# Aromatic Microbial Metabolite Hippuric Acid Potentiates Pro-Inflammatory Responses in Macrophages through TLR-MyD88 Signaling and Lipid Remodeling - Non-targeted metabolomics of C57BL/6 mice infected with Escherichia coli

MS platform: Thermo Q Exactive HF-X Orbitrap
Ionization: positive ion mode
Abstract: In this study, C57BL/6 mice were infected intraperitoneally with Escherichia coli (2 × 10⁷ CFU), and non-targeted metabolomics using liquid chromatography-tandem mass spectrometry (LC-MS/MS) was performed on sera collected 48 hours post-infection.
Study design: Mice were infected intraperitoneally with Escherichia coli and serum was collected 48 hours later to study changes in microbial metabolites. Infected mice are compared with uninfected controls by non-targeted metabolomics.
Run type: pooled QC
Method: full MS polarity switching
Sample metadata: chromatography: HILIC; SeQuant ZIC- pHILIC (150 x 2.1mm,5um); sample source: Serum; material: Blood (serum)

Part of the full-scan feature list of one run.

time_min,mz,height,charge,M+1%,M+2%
9.05,290.0876,9.5e5,-,-,-
9.05,170.0622,6.5e5,-,-,-
9.05,111.1172,6.1e5,-,-,-
9.05,434.1448,4.7e5,-,-,-
9.07,358.1648,3.0e6,-,-,-
9.07,144.9826,1.1e6,-,-,-
9.07,56.0498,1.0e6,-,-,-
9.07,151.0483,6.7e5,-,-,-
9.07,315.1154,5.8e5,-,-,-
9.09,80.0497,1.7e6,-,-,-
9.09,315.1280,1.6e6,-,-,-
9.09,146.5594,1.3e6,-,-,-
9.09,112.0396,9.6e5,-,-,-
9.09,152.0321,6.7e5,-,-,-
9.09,244.0232,6.4e5,-,-,-
9.09,130.4827,5.2e5,-,-,-
9.09,129.6201,4.8e5,-,-,-
9.09,85.0522,3.7e5,-,-,-
9.09,108.0448,3.1e5,-,-,-
9.11,131.0473,3.3e6,-,-,-
9.11,85.0287,1.6e6,-,-,-
9.11,147.5966,1.3e6,-,-,-
9.11,349.0658,1.2e6,-,-,-
9.11,269.1154,9.1e5,-,-,-
9.11,82.0654,8.7e5,-,-,-
9.11,225.1240,6.4e5,-,-,-
9.11,371.0473,6.2e5,-,-,-
9.11,75.0314,6.0e5,-,-,-
9.11,256.1757,5.3e5,-,-,-
9.11,213.0948,4.8e5,-,-,-
9.11,351.0611,4.6e5,-,-,-
9.11,329.0058,4.6e5,-,-,-
9.13,147.0670,3.5e6,-,-,-
9.13,147.0830,3.0e6,-,-,-
9.13,147.0568,1.0e6,-,-,-
9.13,191.0408,7.8e5,-,-,-
9.13,222.1130,5.4e5,-,-,-
9.13,59.0367,5.3e5,-,-,-
9.13,85.0511,3.8e5,-,-,-
9.15,190.0715,2.9e6,-,-,-
9.15,185.0329,1.1e6,-,-,-
9.15,85.0417,9.8e5,-,-,-
9.15,294.1493,8.3e5,-,-,-
9.15,150.0844,7.8e5,-,-,-
9.15,265.0242,6.8e5,-,-,-
9.17,100.0760,7.5e5,-,-,-
9.17,286.1515,6.5e5,-,-,-
9.17,249.1855,3.1e5,-,-,-
9.18,190.1191,5.4e6,1,7,-
9.18,662.3079,1.0e6,-,-,-
9.18,146.5598,9.3e5,-,-,-
9.18,160.1085,4.5e5,-,-,-
9.20,173.0925,8.4e5,-,-,-
9.20,136.0641,7.6e5,-,-,-
9.20,89.0551,7.4e5,-,-,-
9.20,127.0870,5.6e5,-,-,-
9.22,149.0579,5.1e6,-,-,-
9.22,59.0607,4.5e6,-,-,-
9.22,153.0776,2.0e6,-,-,-
9.22,157.0613,9.7e5,-,-,-
9.22,87.0444,5.0e5,-,-,-
9.22,125.0713,4.2e5,-,-,-
9.22,107.0657,3.2e5,-,-,-
9.24,155.0432,2.5e6,-,-,-
9.24,249.1087,1.6e6,1,10,-
9.24,278.0811,7.5e5,-,-,-
9.24,111.0557,3.4e5,-,-,-
9.26,116.0346,7.7e5,-,-,-
9.26,177.1239,5.9e5,-,-,-
9.26,185.1850,5.2e5,-,-,-
9.26,149.1177,3.1e5,-,-,-
9.28,59.0608,4.1e6,-,-,-
9.28,87.0556,1.1e6,-,-,-
9.28,126.0554,1.1e6,-,-,-
9.28,460.1948,3.1e5,-,-,-
9.28,183.1022,2.9e5,-,-,-
9.30,599.6159,3.9e6,3,76,-
9.30,222.0801,3.3e6,1,6,4
9.30,154.0748,2.8e6,-,-,-
9.30,190.1079,2.3e6,-,-,-
9.30,205.0535,4.0e5,-,-,-
9.30,262.0386,3.7e5,-,-,-
9.30,101.0601,3.5e5,-,-,-
9.32,240.1429,6.0e5,-,-,-
9.32,163.0719,3.7e5,-,-,-
9.34,106.0502,6.5e6,-,-,-
9.34,135.1020,4.3e6,-,-,-
9.34,309.1298,8.8e5,-,-,-
9.34,162.1129,6.5e5,-,-,-
9.34,245.1138,5.5e5,-,-,-
9.34,132.0659,4.4e5,-,-,-
9.34,160.9671,4.3e5,-,-,-
9.34,123.1172,3.8e5,-,-,-
9.34,132.0803,3.0e5,-,-,-
9.34,449.9635,3.0e5,2,53,-
9.35,246.9206,3.5e5,-,-,-
9.37,98.0604,3.1e6,1,6,-
9.37,158.0453,6.6e5,-,-,-
9.37,310.1139,3.2e5,-,-,-
9.39,176.0559,4.3e6,1,5,-
9.39,216.0637,2.6e6,1,5,-
9.39,88.0396,2.0e6,-,-,-
9.39,298.0532,7.4e5,-,-,-
9.39,204.1349,6.8e5,-,-,-
9.39,565.9335,4.3e5,3,76,-
9.39,238.0456,3.6e5,-,-,-
9.41,185.1851,1.3e6,1,11,-
9.41,262.0512,1.3e6,-,-,-
9.41,184.0588,6.5e5,-,-,-
9.41,162.0797,4.6e5,-,-,-
9.41,138.0578,2.9e5,-,-,-
9.43,118.0615,5.6e6,-,-,-
9.43,285.1199,3.4e6,1,10,-
9.43,83.0606,1.7e6,-,-,-
9.43,212.1004,9.8e5,-,-,-
9.43,110.0716,9.5e5,-,-,-
9.43,239.1066,3.2e5,-,-,-
9.45,156.0773,2.0e6,1,5,-
9.45,79.0433,1.6e6,-,-,-
9.45,168.0442,8.0e5,-,-,-
9.45,176.1286,5.0e5,-,-,-
9.45,419.3164,4.8e5,-,-,-
9.45,117.0662,4.7e5,-,-,-
9.45,618.1477,4.4e5,-,-,-
9.45,114.0610,3.0e5,-,-,-
9.45,210.0881,2.9e5,-,-,-
9.47,118.0866,6.2e6,-,-,-
9.47,60.0447,3.2e6,-,-,-
9.47,88.0396,3.1e6,-,-,-
9.47,457.1695,9.2e5,1,22,-
9.47,229.0886,8.7e5,-,-,-
9.47,213.0954,7.4e5,-,-,-
9.47,315.1590,4.0e5,-,-,-
9.47,63.0485,3.2e5,-,-,-
9.47,92.0467,3.1e5,-,-,-
9.49,547.5821,2.6e6,3,85,-
9.49,384.1157,2.6e6,1,18,-
9.49,178.0715,6.9e5,-,-,-
9.49,252.0733,3.7e5,-,-,-
9.49,148.0973,3.0e5,-,-,-
9.49,255.1345,3.0e5,-,-,-
9.50,139.0557,3.2e6,-,-,-
9.50,150.0765,8.9e5,-,-,-
9.50,212.1214,2.8e5,-,-,-
9.52,138.0586,1.4e6,-,-,-
9.52,212.0910,1.1e6,-,-,-
9.52,226.0385,7.8e5,-,-,-
9.52,374.1452,7.6e5,-,-,-
9.52,333.1410,6.1e5,-,-,-
9.52,70.0653,6.0e5,-,-,-
9.52,329.1494,3.1e5,-,-,-
9.52,278.0641,2.9e5,-,-,-
9.52,160.0735,2.8e5,-,-,-
9.52,383.2183,2.8e5,-,-,-
9.54,135.0422,1.0e6,-,-,-
9.54,230.9917,4.1e5,-,-,-
9.56,173.0215,5.4e6,-,-,-
9.56,59.0607,4.0e6,-,-,-
9.56,145.0500,2.4e6,-,-,-
9.56,195.0034,8.9e5,-,-,-
9.56,85.0287,8.8e5,-,-,-
9.56,231.0981,5.3e5,-,-,-
9.56,190.0481,5.1e5,-,-,-
9.56,164.0922,4.6e5,-,-,-
9.56,391.2850,4.5e5,-,-,-
9.56,119.0585,4.4e5,-,-,-
9.56,250.9989,3.9e5,-,-,-
9.56,163.0606,3.8e5,-,-,-
9.58,98.9845,3.0e6,-,-,-
9.58,106.0866,1.7e6,-,-,-
9.58,142.0503,4.2e5,-,-,-
9.58,188.0559,3.6e5,-,-,-
9.58,118.0641,3.5e5,-,-,-
9.58,482.2475,3.3e5,-,-,-
9.60,314.1473,6.0e5,-,-,-
9.60,642.3263,4.5e5,3,61,-
9.60,140.0111,3.5e5,-,-,-
9.60,277.1165,3.4e5,-,-,-
9.60,96.0447,3.3e5,-,-,-
9.60,69.0288,2.9e5,-,-,-
9.62,59.0607,5.0e6,-,-,-
9.62,351.1993,4.1e6,1,19,-
9.62,70.0654,2.2e6,-,-,-
9.62,133.0976,1.4e6,-,-,-
9.62,298.1015,1.3e6,1,23,-
9.62,141.0663,8.0e5,-,-,-
9.62,158.0929,4.5e5,-,-,-
9.62,176.7849,3.6e5,-,-,-
9.62,175.4259,3.1e5,-,-,-
9.62,259.0931,2.8e5,-,-,-
9.64,116.0710,5.8e6,1,4,-
9.64,177.1006,3.9e6,1,8,-
9.64,114.0553,2.7e6,1,8,-
9.64,115.0870,2.4e6,-,-,-
9.64,86.0603,1.5e6,-,-,-
9.64,160.0739,8.9e5,-,-,-
9.64,195.0885,6.7e5,-,-,-
9.64,387.1916,6.1e5,-,-,-
9.64,200.1035,6.0e5,-,-,-
9.64,214.0593,5.8e5,-,-,-
9.64,130.0979,4.8e5,-,-,-
9.64,332.1934,4.5e5,-,-,-
9.64,246.1454,3.0e5,-,-,-
9.64,97.0764,3.0e5,-,-,-
9.64,174.1130,2.8e5,-,-,-
9.65,198.0855,6.1e6,1,7,-
9.65,84.0447,1.7e6,-,-,-
9.65,176.1226,1.1e6,-,-,-
9.65,126.0554,7.9e5,-,-,-
9.65,176.0834,7.3e5,-,-,-
9.65,159.0928,4.5e5,-,-,-
9.65,332.1570,3.6e5,-,-,-
9.65,373.1815,3.4e5,-,-,-
9.65,220.0674,3.0e5,-,-,-
9.65,254.0808,2.8e5,-,-,-
9.65,159.0599,2.8e5,-,-,-
9.65,101.0237,2.8e5,-,-,-
9.67,305.1461,2.1e6,1,14,-
9.67,91.0546,1.7e6,-,-,-
9.69,160.0803,6.4e6,1,4,-
9.69,171.1133,6.0e6,-,-,-
9.69,118.0866,5.7e6,-,-,-
9.69,88.0760,4.6e6,-,-,-
9.69,280.2641,3.0e5,-,-,-
9.71,162.9982,3.2e5,-,-,-
9.73,255.0651,1.6e6,1,10,-
9.73,735.5381,3.7e5,-,-,-
9.73,277.0470,3.3e5,-,-,-
9.73,360.1507,3.0e5,-,-,-
9.75,239.1396,4.0e6,-,-,-
9.75,365.1061,4.5e5,-,-,-
9.75,171.0058,3.3e5,-,-,-
9.75,188.0325,2.7e5,-,-,-
9.77,151.0970,2.2e6,-,-,-
9.77,191.0668,1.4e6,-,-,-
9.77,735.7255,4.9e5,-,-,-
9.77,692.5075,3.3e5,-,-,-
9.79,249.0460,3.5e6,-,-,-
9.79,270.1012,6.5e5,-,-,-
9.79,134.0816,5.8e5,-,-,-
9.79,277.1401,4.3e5,-,-,-
9.79,692.2117,3.4e5,-,-,-
9.80,212.0440,1.4e6,1,16,-
9.80,735.7894,3.7e5,-,-,-
9.82,735.6629,5.0e5,-,-,-
9.84,194.0853,6.4e6,-,-,-
9.86,135.1020,3.8e6,-,-,-
9.86,263.0138,2.4e6,1,6,8
9.86,692.4484,4.6e5,-,-,-
9.86,735.3505,3.3e5,-,-,-
9.88,59.0608,4.5e6,-,-,-
9.88,245.0390,8.6e5,-,-,-
9.88,271.0279,8.2e5,-,-,-
9.88,251.0418,5.8e5,-,-,-
9.88,653.8126,3.7e5,-,-,-
9.88,248.0427,3.3e5,-,-,-
9.90,175.0832,2.0e6,1,5,-
9.90,735.4755,4.9e5,-,-,-
9.92,161.1290,2.0e6,1,7,-
9.92,61.0400,1.9e6,-,-,-
9.92,133.0612,4.6e5,-,-,-
9.92,190.9933,3.9e5,-,-,-
9.92,308.0918,3.8e5,-,-,-
9.92,250.0516,3.6e5,-,-,-
9.92,123.0849,3.4e5,-,-,-
9.94,171.1134,6.3e6,-,-,-
9.94,234.0777,1.9e6,1,9,-
9.94,278.1255,5.9e5,-,-,-
9.94,391.9614,2.7e5,-,-,-
9.96,262.1041,4.8e6,1,8,-
9.96,253.0090,3.9e5,-,-,-
9.96,692.2715,3.5e5,-,-,-
9.98,118.0867,5.8e6,-,-,-
9.99,164.0745,2.4e6,1,7,-
9.99,399.1455,8.6e5,-,-,-
9.99,64.0161,4.8e5,-,-,-
9.99,221.0774,3.6e5,-,-,-
9.99,158.9866,3.4e5,-,-,-
10.01,203.0533,3.3e6,1,5,-
10.01,156.9912,9.0e5,-,-,-
10.01,692.3899,3.2e5,-,-,-
10.03,314.1241,2.8e6,1,12,-
10.03,244.0799,5.1e5,-,-,-
10.03,164.0089,4.9e5,-,-,-
10.03,220.0043,2.9e5,-,-,-
10.05,142.0269,3.0e6,-,-,-
10.05,156.0773,2.9e6,1,5,-
10.05,110.0717,5.1e5,-,-,-
10.05,165.0885,4.2e5,-,-,-
10.09,469.1070,4.1e5,-,-,-
10.11,198.0979,2.2e6,1,6,-
10.11,176.9621,8.5e5,-,-,-
10.11,256.9285,7.6e5,-,-,-
10.11,278.9104,3.6e5,-,-,-
10.11,97.0288,3.5e5,-,-,-
10.13,59.0608,4.5e6,-,-,-
10.13,201.9845,1.3e6,-,-,-
10.13,219.0110,2.8e5,-,-,-
10.15,336.8949,9.6e5,-,-,-
10.15,143.1184,9.5e5,1,7,-
10.15,116.1074,5.3e5,-,-,-
10.15,358.8769,4.6e5,-,-,-
10.15,152.0711,3.1e5,-,-,-
10.15,110.0605,2.8e5,-,-,-
10.17,416.8615,9.1e5,-,-,-
10.17,126.0918,6.3e5,-,-,-
10.17,438.8435,3.1e5,-,-,-
10.20,194.0852,6.5e6,-,-,-
10.20,74.0967,1.3e6,-,-,-
10.24,171.1134,5.4e6,-,-,-
10.24,212.0911,6.6e5,-,-,-
10.24,212.0901,6.1e5,-,-,-
10.24,109.0288,5.2e5,-,-,-
10.28,580.9932,4.6e5,1,16,49
10.28,425.9943,4.1e5,1,19,47
10.30,483.0161,3.8e6,1,14,44
10.30,276.1561,3.0e6,1,11,-
10.30,449.0781,3.8e5,-,-,-
10.30,298.0533,3.3e5,-,-,-
10.32,59.0608,4.0e6,-,-,-
10.32,487.0080,2.6e5,-,-,-
10.33,135.1020,3.8e6,-,-,-
10.33,370.0745,1.5e6,1,12,9
10.33,223.0754,3.0e5,-,-,-
10.35,114.0918,4.5e6,-,-,-
10.37,151.0970,2.1e6,-,-,-
10.39,59.0608,4.4e6,-,-,-
10.39,295.1506,2.6e5,-,-,-
10.41,135.1020,3.7e6,-,-,-
10.41,61.0400,1.8e6,-,-,-
10.41,243.0271,4.2e5,-,-,-
10.41,428.0803,3.2e5,-,-,-
10.41,283.0196,2.8e5,-,-,-
10.43,195.1233,1.8e6,-,-,-
10.47,353.1350,9.7e5,1,15,-
10.49,290.1717,4.4e5,-,-,-
10.52,291.1305,1.4e6,1,11,-
10.52,405.1625,9.7e5,1,16,-
10.56,61.0400,1.7e6,-,-,-
10.56,198.9440,2.6e5,-,-,-
10.58,337.1725,1.2e6,1,14,-
10.58,334.1252,2.9e5,-,-,-
10.60,194.0852,5.5e6,-,-,-
10.60,59.0608,4.3e6,-,-,-
10.60,177.0512,6.7e5,-,-,-
10.62,171.1133,5.4e6,-,-,-
10.62,74.0967,1.4e6,-,-,-
10.62,134.0452,2.9e5,-,-,-
10.64,239.1397,4.1e6,-,-,-
10.64,114.0918,4.1e6,-,-,-
10.64,147.0769,3.0e6,-,-,-
10.64,142.9486,5.7e5,-,-,-
10.72,277.1038,3.7e6,1,9,-
10.72,242.6427,3.1e6,2,26,-
10.72,225.0165,7.4e5,-,-,-
10.72,127.0394,6.8e5,-,-,-
10.72,261.0377,3.9e5,-,-,-
10.73,283.0197,1.1e6,1,8,-
10.73,278.0642,7.4e5,-,-,-
10.73,375.1156,4.0e5,-,-,-
10.73,207.0061,2.6e5,-,-,-
10.75,135.1020,3.6e6,-,-,-
10.77,205.1190,9.6e5,1,9,-
10.79,171.1134,5.3e6,-,-,-
10.79,118.0866,5.3e6,-,-,-
10.79,521.2728,8.2e5,-,-,-
10.79,521.0221,7.1e5,2,66,-
10.81,176.9718,3.9e6,-,-,-
10.85,305.0985,4.3e5,-,-,-
10.85,238.0386,2.7e5,-,-,-
10.93,171.1133,5.5e6,-,-,-
10.93,234.0777,1.1e6,-,-,-
10.93,250.0516,2.9e5,-,-,-
10.94,613.1607,3.7e6,1,22,9
10.94,669.0805,2.0e6,1,23,42
10.94,187.0008,7.4e5,-,-,-
10.94,336.0413,4.3e5,-,-,-
10.94,315.1591,4.1e5,-,-,-
10.94,635.1426,3.4e5,-,-,-
10.96,151.0970,1.9e6,-,-,-
10.96,335.0437,8.7e5,-,-,-
10.96,76.0760,4.1e5,-,-,-
10.98,304.1622,5.6e6,1,11,-
10.98,276.1561,3.5e6,1,8,-
10.98,308.0818,5.4e5,-,-,-
10.98,220.9357,3.0e5,-,-,-
10.98,276.9312,3.0e5,-,-,-
10.98,320.1095,2.9e5,-,-,-
10.98,277.1037,2.7e5,-,-,-
10.98,659.8257,2.7e5,-,-,-
11.00,198.9538,2.8e6,-,-,-
11.00,152.5849,6.4e5,2,14,-
11.00,254.9491,5.1e5,-,-,-
11.00,236.9386,3.3e5,-,-,-
11.02,194.0851,6.2e6,-,-,-
11.02,219.9949,3.0e5,-,-,-
11.02,681.9515,3.0e5,-,-,-
11.04,278.5732,8.0e5,2,29,-
11.04,212.1005,5.9e5,-,-,-
11.04,681.9069,2.8e5,-,-,-
